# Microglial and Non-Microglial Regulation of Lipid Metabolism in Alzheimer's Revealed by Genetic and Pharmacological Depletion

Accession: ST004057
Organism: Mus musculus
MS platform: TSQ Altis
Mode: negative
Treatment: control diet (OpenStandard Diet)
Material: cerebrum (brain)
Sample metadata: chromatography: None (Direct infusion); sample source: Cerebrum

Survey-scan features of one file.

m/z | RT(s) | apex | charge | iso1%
860.3 | 2 | 1.8e4 | - | -
973.4 | 2 | 1.4e4 | - | -
647.0 | 2 | 1.4e4 | - | -
654.2 | 2 | 1.3e4 | - | -
915.9 | 2 | 1.5e4 | - | -
634.9 | 2 | 1.2e4 | - | -
684.5 | 3 | 2.6e4 | - | -
814.8 | 3 | 1.8e4 | - | -
998.3 | 3 | 1.1e4 | - | -
751.5 | 4 | 2.3e4 | - | -
920.0 | 4 | 1.6e4 | - | -
846.8 | 4 | 1.5e4 | - | -
956.6 | 4 | 1.3e4 | - | -
716.4 | 5 | 3.4e4 | - | -
718.2 | 5 | 2.7e4 | - | -
731.3 | 5 | 2.6e4 | - | -
704.3 | 5 | 2.2e4 | - | -
787.9 | 5 | 2.0e4 | - | -
830.2 | 5 | 1.9e4 | - | -
971.5 | 5 | 1.7e4 | - | -
640.2 | 5 | 1.2e4 | - | -
853.9 | 5 | 1.2e4 | - | -
695.8 | 5 | 1.1e4 | - | -
700.9 | 5 | 8.3e3 | - | -
790.2 | 6 | 2.8e4 | - | -
764.3 | 6 | 2.4e4 | - | -
927.4 | 6 | 1.7e4 | - | -
844.0 | 6 | 1.5e4 | - | -
936.7 | 6 | 1.4e4 | - | -
941.6 | 6 | 1.3e4 | - | -
663.4 | 6 | 1.2e4 | - | -
630.3 | 6 | 8.9e3 | - | -
636.4 | 6 | 5.8e3 | - | -
739.1 | 6 | 2.2e4 | - | -
831.8 | 6 | 1.8e4 | - | -
881.3 | 6 | 1.8e4 | - | -
928.9 | 6 | 1.7e4 | - | -
922.3 | 6 | 1.6e4 | - | -
994.7 | 6 | 1.3e4 | - | -
604.0 | 6 | 1.2e4 | - | -
